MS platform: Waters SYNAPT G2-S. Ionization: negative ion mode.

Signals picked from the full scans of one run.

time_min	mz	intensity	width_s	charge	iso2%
6.86	394.006	3.8e2	13	-	-
6.86	499.179	3.4e2	7	-	-
6.86	383.208	3.3e2	16	-	-
6.86	453.147	3.1e2	7	-	-
6.87	242.140	3.9e3	3	-	-
6.87	281.139	1.8e3	14	-	-
6.87	399.203	1.3e3	5	-	-
6.87	264.126	6.2e2	11	-	-
6.87	691.335	5.9e2	9	-	-
6.87	429.250	4.4e2	9	-	-
6.87	287.151	4.2e2	4	-	-
6.87	350.166	4.1e2	11	-	-
6.87	277.145	3.9e2	7	-	-
6.87	294.134	3.8e2	6	-	-
6.89	402.171	2.0e3	6	-	-
6.89	288.127	1.8e3	13	1	-
6.89	201.113	1.2e3	5	-	-
6.89	364.997	9.3e2	14	-	-
6.89	366.195	3.0e2	8	-	-
6.91	327.218	4.4e3	10	1	-
6.91	228.161	1.9e3	4	-	-
6.91	413.218	1.1e3	5	-	-
6.91	385.087	8.7e2	7	-	-
6.91	331.177	8.6e2	7	-	-
6.91	415.097	6.6e2	4	-	-
6.91	317.034	4.8e2	9	-	-
6.91	130.087	4.2e2	5	-	-
6.91	356.040	3.8e2	11	-	-
6.91	666.319	3.8e2	9	-	-
6.92	431.229	3.0e3	4	-	-
6.92	271.155	2.0e3	3	-	-
6.92	229.145	1.9e3	6	-	-
6.92	375.016	1.2e3	7	-	-
6.92	449.221	6.2e2	9	-	-
6.92	421.162	6.1e2	17	-	-
6.92	283.155	5.9e2	4	-	-
6.92	298.054	5.6e2	7	-	-
6.92	463.202	4.2e2	5	-	-
6.92	377.163	3.5e2	10	-	-
6.92	487.195	2.8e2	6	-	-
6.94	266.140	2.5e3	6	-	-
6.94	213.023	1.2e3	10	-	-
6.94	262.145	1.2e3	8	-	-
6.94	327.109	9.4e2	12	-	-
6.94	345.156	8.8e2	7	-	-
6.94	281.176	6.8e2	6	-	-
6.94	365.163	5.1e2	8	-	-
6.94	195.140	3.2e2	9	-	-
6.94	401.184	3.2e2	9	-	-
6.94	400.178	3.2e2	6	-	-
6.96	369.156	8.7e2	8	-	-
6.96	411.978	8.6e2	30	-	-
6.96	367.049	7.3e2	13	-	-
6.96	265.111	6.4e2	12	-	-
6.96	130.966	4.6e2	7	-	-
6.96	367.012	2.8e2	11	-	-
6.99	275.006	2.3e3	10	1	-
6.99	331.249	1.3e3	6	-	-
6.99	408.185	1.3e3	4	-	-
6.99	283.119	1.2e3	23	1	-
6.99	193.035	7.9e2	6	-	-
6.99	314.052	6.8e2	9	-	-
6.99	407.171	6.2e2	8	-	-
6.99	351.218	5.8e2	7	-	-
6.99	351.110	5.0e2	8	-	-
6.99	307.119	4.3e2	15	-	-
6.99	349.202	3.8e2	13	-	-
6.99	547.239	2.8e2	10	-	-
7.00	397.061	2.4e3	10	1	-
7.00	401.219	1.6e3	5	-	-
7.00	296.186	3.5e2	8	-	-
7.00	328.113	2.9e2	7	-	-
7.00	323.149	2.7e2	13	-	-
7.02	544.296	2.3e3	7	1	16
7.02	345.182	2.0e3	3	-	-
7.02	497.077	9.2e2	27	1	-
7.02	297.117	7.0e2	4	-	-
7.02	443.229	6.4e2	8	-	-
7.02	527.050	4.8e2	21	-	-
7.02	381.028	4.6e2	18	-	-
7.02	260.990	2.7e2	10	-	-
7.04	299.096	1.7e3	9	1	-
7.04	395.173	1.5e3	3	-	-
7.04	285.170	1.3e3	5	-	-
7.04	301.165	1.2e3	4	-	-
7.04	356.153	6.7e2	6	1	-
7.04	222.114	3.6e2	5	-	-
7.06	353.198	7.9e2	6	-	-
7.06	268.098	5.5e2	4	-	-
7.06	259.028	5.3e2	10	-	-
7.06	183.139	4.7e2	8	-	-
7.06	602.229	4.3e2	25	-	-
7.07	238.145	2.6e3	6	-	-
7.07	250.145	2.0e3	12	1	-
7.07	262.109	1.1e3	7	-	-
7.07	279.124	9.7e2	15	-	-
7.07	378.011	7.9e2	8	-	-
7.07	325.202	4.7e2	11	-	-
7.07	653.264	4.2e2	5	-	-
7.07	276.127	4.1e2	13	-	-
7.07	293.139	3.6e2	14	-	-
7.07	509.240	2.6e2	7	-	-
7.09	957.508	3.6e3	3	-	-
7.09	347.165	9.0e2	8	-	-
7.09	393.156	4.6e2	9	-	-
7.09	225.074	3.2e2	11	-	-
7.11	365.164	2.5e3	3	-	-
7.11	549.236	1.9e3	4	-	-
7.11	825.429	1.6e3	5	-	-
7.11	317.068	4.2e2	10	-	-
7.11	191.075	4.1e2	19	-	-
7.11	348.186	3.7e2	6	-	-
7.11	555.111	2.6e2	16	-	-
7.12	157.087	2.6e3	11	1	-
7.12	360.149	2.0e3	15	1	-
7.12	241.018	9.0e2	10	-	-
7.12	309.207	8.8e2	6	-	-
7.12	317.072	4.1e2	10	-	-
7.12	147.045	3.4e2	25	-	-
7.12	287.044	2.7e2	13	-	-
7.14	270.172	3.4e3	11	-	-
7.14	268.155	1.7e3	5	-	-
7.14	265.108	3.0e2	31	-	-
7.14	236.056	2.6e2	8	-	-
7.14	311.153	2.6e2	6	-	-
7.17	264.124	3.2e3	4	-	-
7.17	376.997	1.2e3	9	-	-
7.17	411.202	1.2e3	5	-	-
7.17	395.007	3.1e2	7	-	-
7.17	379.049	2.8e2	9	-	-
7.19	393.192	4.4e3	6	1	5
7.19	225.149	3.1e3	5	-	-
7.19	307.191	1.4e3	5	-	-
7.19	344.153	9.3e2	13	-	-
7.19	365.196	7.6e2	11	-	-
7.19	291.037	5.2e2	10	-	-
7.19	297.041	3.8e2	8	-	-
7.19	415.234	3.3e2	6	-	-
7.19	327.089	2.9e2	8	-	-
7.19	263.094	2.8e2	7	-	-
7.20	427.071	3.7e3	8	1	-
7.20	295.155	2.9e3	5	-	-
7.20	238.144	2.5e3	8	-	-
7.20	425.181	1.4e3	4	-	-
7.20	319.122	1.1e3	14	1	-
7.20	164.071	9.7e2	24	-	-
7.20	351.053	8.9e2	8	1	-
7.20	395.138	8.3e2	8	-	-
7.20	361.143	7.6e2	8	-	-
7.20	428.071	6.4e2	5	-	-
7.20	263.129	5.5e2	12	-	-
7.20	337.167	3.5e2	13	-	-
7.20	666.320	3.3e2	14	-	-
7.22	364.998	1.2e3	9	1	-
7.22	301.082	6.8e2	12	-	-
7.22	527.036	5.2e2	11	-	-
7.22	473.147	4.2e2	11	-	-
7.22	343.089	3.8e2	5	-	-
7.22	973.186	3.7e2	5	-	-
7.22	370.168	3.5e2	5	-	-
7.22	258.039	3.5e2	12	-	-
7.22	391.150	3.4e2	20	-	-
7.22	269.082	3.0e2	5	-	-
7.22	193.035	2.6e2	11	-	-
7.22	588.216	2.6e2	5	-	-
7.22	359.166	2.6e2	9	-	-
7.24	361.002	1.8e3	6	1	-
7.24	333.192	1.8e3	6	-	-
7.24	243.160	1.1e3	4	-	-
7.24	349.038	9.3e2	8	-	-
7.24	554.105	8.5e2	11	1	-
7.24	377.233	5.4e2	8	-	-
7.24	265.146	4.8e2	16	-	-
7.24	307.065	2.8e2	6	-	-
7.24	353.234	2.7e2	21	-	-
7.24	289.073	2.6e2	6	-	-
7.26	958.512	4.6e3	3	-	-
7.26	275.005	4.1e3	9	1	9
7.26	663.375	1.9e3	4	-	-
7.26	513.071	1.9e3	53	1	-
7.26	1009.469	1.9e3	3	-	-
7.26	289.021	1.5e3	8	1	14
7.26	228.160	1.2e3	8	-	-
7.26	342.138	1.2e3	16	1	-
7.26	313.075	5.0e2	6	-	-
7.26	281.047	4.8e2	6	-	-
7.26	391.154	4.0e2	11	-	-
7.26	113.024	2.8e2	6	-	-
7.26	379.054	2.6e2	7	-	-
7.26	267.091	2.6e2	9	-	-
7.27	195.139	4.3e3	4	1	-
7.27	277.020	1.6e3	9	1	-
7.27	240.161	1.5e3	5	-	-
7.29	283.061	3.4e3	7	-	-
7.29	553.102	2.1e3	23	-	-
7.29	328.123	1.6e3	9	1	-
7.29	369.192	5.3e2	5	-	-
7.29	268.037	5.2e2	8	-	-
7.29	395.208	5.1e2	7	-	-
7.29	395.009	2.6e2	11	-	-
7.31	413.181	3.1e3	6	-	-
7.31	226.145	3.1e3	5	-	-
7.31	252.160	1.7e3	5	-	-
7.31	290.143	9.9e2	9	-	-
7.31	314.107	7.4e2	8	1	-
7.31	257.012	4.5e2	16	-	-
7.31	259.009	3.5e2	7	-	-
7.31	634.234	2.9e2	5	-	-
7.32	231.033	1.5e3	10	-	-
7.32	311.187	1.3e3	5	-	-
7.32	953.434	8.0e2	10	-	-
7.32	582.273	7.0e2	9	1	-
7.32	323.153	5.0e2	12	-	-
7.32	279.161	3.9e2	7	-	-
7.32	541.032	3.8e2	9	-	-
7.32	588.209	3.6e2	5	-	-
7.32	327.109	3.6e2	8	-	-
7.32	535.054	3.5e2	24	-	-
7.32	299.096	3.1e2	11	-	-
7.32	237.149	2.8e2	13	-	-
7.35	252.042	1.8e3	7	-	-
7.37	675.340	2.3e3	6	1	-
7.37	253.144	2.2e3	8	1	-
7.37	254.997	1.4e3	8	-	-
7.37	384.160	9.9e2	7	-	-
7.37	413.218	8.4e2	7	-	-
7.37	195.045	4.7e2	12	-	-
7.37	322.114	3.9e2	5	-	-
7.37	223.039	3.8e2	8	-	-
7.39	496.274	3.2e3	7	1	7
7.39	264.124	2.2e3	4	-	-
7.39	377.034	1.7e3	7	1	-
7.39	393.028	9.3e2	8	-	-
7.39	353.196	8.2e2	3	-	-
7.39	251.096	8.1e2	10	-	-
7.39	288.000	5.6e2	8	-	-
7.39	429.015	4.8e2	8	-	-
7.39	175.039	4.3e2	7	-	-
7.39	312.127	4.1e2	6	-	-
7.39	297.076	3.9e2	7	-	-
7.39	315.055	3.4e2	14	-	-
7.39	236.057	3.1e2	5	-	-
7.39	335.152	2.7e2	8	-	-
7.40	283.061	4.6e3	4	1	-
7.40	525.035	3.6e3	43	1	-
7.40	309.134	1.8e3	11	1	-
7.40	377.196	9.4e2	3	-	-
7.40	353.033	7.7e2	6	-	-
7.40	393.155	6.3e2	6	-	-
7.40	367.014	3.2e2	10	-	-
7.40	354.127	3.2e2	9	-	-
7.40	575.082	3.2e2	16	-	-
7.40	407.171	2.8e2	13	-	-
7.42	314.052	7.8e2	7	-	-
7.42	447.238	7.2e2	8	-	-
7.42	383.026	6.1e2	6	-	-
7.42	547.017	5.6e2	27	-	-
7.42	533.236	2.9e2	10	-	-
7.42	295.120	2.8e2	10	-	-
7.44	1067.543	5.0e3	4	1	19
7.44	1113.549	4.7e3	4	1	19
7.44	381.192	1.8e3	4	-	-
7.44	193.087	8.4e2	7	-	-
7.44	1135.533	4.9e2	4	-	-
7.44	195.069	4.1e2	7	-	-
7.44	533.228	3.6e2	8	-	-
7.44	470.187	3.4e2	11	-	-
7.44	515.069	2.7e2	16	-	-
7.46	380.974	2.5e3	6	1	11
7.46	353.124	1.8e3	11	-	-
7.46	647.381	9.9e2	3	-	-
7.46	364.184	7.1e2	11	-	-
7.46	1113.526	6.6e2	5	-	-
7.46	362.982	5.4e2	7	-	-
7.46	215.038	3.7e2	10	-	-
7.46	357.190	3.3e2	6	-	-
7.47	285.039	1.4e3	11	-	-
7.47	319.118	7.6e2	6	-	-
7.47	376.997	4.3e2	8	-	-
7.47	573.126	4.2e2	22	-	-
7.47	526.030	3.9e2	10	-	-
7.47	283.025	3.4e2	17	-	-
7.47	301.018	3.4e2	7	-	-
7.49	407.007	3.1e3	9	1	-
7.49	364.997	1.7e3	9	1	-
7.49	481.172	3.6e2	9	-	-
7.51	1037.530	2.6e3	5	1	-
7.51	1083.536	1.0e3	4	1	-
7.51	525.245	7.8e2	6	-	-
7.51	257.176	6.7e2	4	-	-
7.51	233.119	4.2e2	8	-	-
7.51	304.068	3.7e2	7	-	-
7.51	302.142	3.6e2	7	-	-
7.54	277.144	7.4e2	4	-	-
7.54	400.994	7.4e2	8	-	-
7.54	313.061	5.7e2	40	-	-
7.54	409.186	5.3e2	10	-	-
7.54	361.166	5.1e2	6	-	-
7.54	404.026	4.8e2	8	-	-
7.54	327.052	3.9e2	14	-	-
7.54	403.178	3.4e2	10	-	-
7.54	327.214	3.3e2	8	-	-
7.54	251.092	2.6e2	7	-	-
7.55	311.222	4.1e3	4	-	-
7.55	284.033	2.3e3	10	-	-
7.55	290.142	1.0e3	9	-	-
7.55	349.038	7.8e2	9	-	-
7.55	383.209	2.6e2	14	-	-
7.57	207.069	3.6e3	10	1	-
7.57	363.181	2.1e3	18	-	-
7.57	351.181	1.7e3	6	-	-
7.57	624.320	5.0e2	4	1	-
7.57	588.215	3.8e2	18	-	-
7.59	183.102	1.6e3	7	1	-
7.59	277.109	6.3e2	5	-	-
7.59	595.147	3.7e2	25	-	-
7.59	588.209	3.2e2	12	-	-
7.59	793.391	2.7e2	12	-	-
7.60	365.033	4.0e3	7	1	10
7.60	349.165	2.4e3	19	-	-
7.60	285.076	1.7e3	6	1	-
7.60	193.090	1.0e3	13	-	-
7.60	389.269	6.9e2	6	-	-
7.60	329.106	6.6e2	8	-	-
7.60	358.132	6.3e2	9	-	-
7.60	954.449	5.5e2	17	-	-
7.60	320.936	3.0e2	9	-	-
7.62	400.997	5.9e2	5	-	-
7.62	309.171	5.1e2	11	-	-
7.62	624.326	3.6e2	8	1	-
7.62	474.086	3.0e2	11	1	-
7.64	313.111	7.6e2	10	-	-
7.64	954.439	7.4e2	23	-	-
7.64	174.956	5.7e2	66	-	-
7.64	315.254	4.5e2	6	-	-
7.64	400.084	4.0e2	7	-	-
7.66	309.206	1.1e3	5	-	-
7.66	350.168	5.9e2	12	-	-
7.66	541.030	4.3e2	8	-	-
7.66	499.720	4.2e2	14	-	-
7.66	335.186	4.1e2	8	-	-
7.66	377.196	4.1e2	8	-	-
7.66	314.107	4.0e2	5	-	-
7.66	310.211	4.0e2	11	-	-
7.66	243.196	3.5e2	7	-	-
7.67	365.196	8.9e2	6	-	-
7.67	515.075	3.9e2	23	-	-
7.67	530.070	3.4e2	7	-	-
7.69	311.149	3.9e2	8	-	-
7.69	313.063	3.4e2	7	-	-
7.72	309.101	1.1e3	14	-	-
7.72	223.170	6.1e2	7	-	-
7.74	343.050	4.5e2	9	-	-
7.77	351.054	1.8e3	9	1	-
7.77	499.218	8.4e2	31	-	-
7.77	555.046	3.1e2	29	-	-
7.79	351.181	2.1e3	10	1	-
7.79	342.229	1.5e3	3	-	-
7.79	275.096	1.0e3	16	-	-
7.79	794.404	5.6e2	6	-	-
7.79	272.059	3.5e2	6	-	-
7.79	417.191	3.2e2	7	-	-
7.80	453.211	3.7e3	4	-	-
7.80	953.438	9.7e2	49	1	-
7.80	611.143	3.6e2	19	1	-
7.80	273.030	3.2e2	8	-	-
7.80	376.996	2.7e2	7	-	-
7.82	499.175	5.1e2	14	-	-
7.82	791.383	3.5e2	7	-	-
7.84	337.039	4.2e2	31	-	-
7.84	273.028	3.2e2	9	-	-
7.86	293.139	1.8e3	11	1	-
7.87	313.238	3.9e3	5	-	-
7.90	236.096	7.5e2	11	-	-
7.90	342.137	4.2e2	23	-	-
7.90	323.022	4.2e2	9	-	-
7.90	499.724	3.2e2	12	-	-
7.90	373.166	2.8e2	12	-	-
7.90	173.060	2.8e2	8	-	-
7.92	265.144	3.8e3	7	1	-
7.92	311.223	2.9e3	5	1	-
7.92	283.061	2.6e3	8	1	-
7.92	268.037	5.6e2	9	-	-
7.92	255.102	4.4e2	7	-	-
7.94	403.048	5.1e2	9	-	-
7.95	351.181	1.7e3	5	-	-
7.95	398.124	4.6e2	9	-	-
7.95	296.096	4.6e2	11	-	-
7.95	379.176	3.5e2	12	-	-
7.95	174.956	3.0e2	11	-	-
7.97	955.444	4.1e2	6	-	-
7.97	279.123	3.2e2	20	-	-
7.97	895.387	2.8e2	20	1	-
7.97	355.121	2.7e2	7	-	-
7.99	335.186	1.9e3	4	1	-
7.99	351.018	9.4e2	7	-	-
7.99	895.401	4.3e2	10	1	-
7.99	271.061	2.8e2	7	-	-
8.00	800.384	2.2e3	3	1	-
8.00	529.066	1.1e3	71	-	-
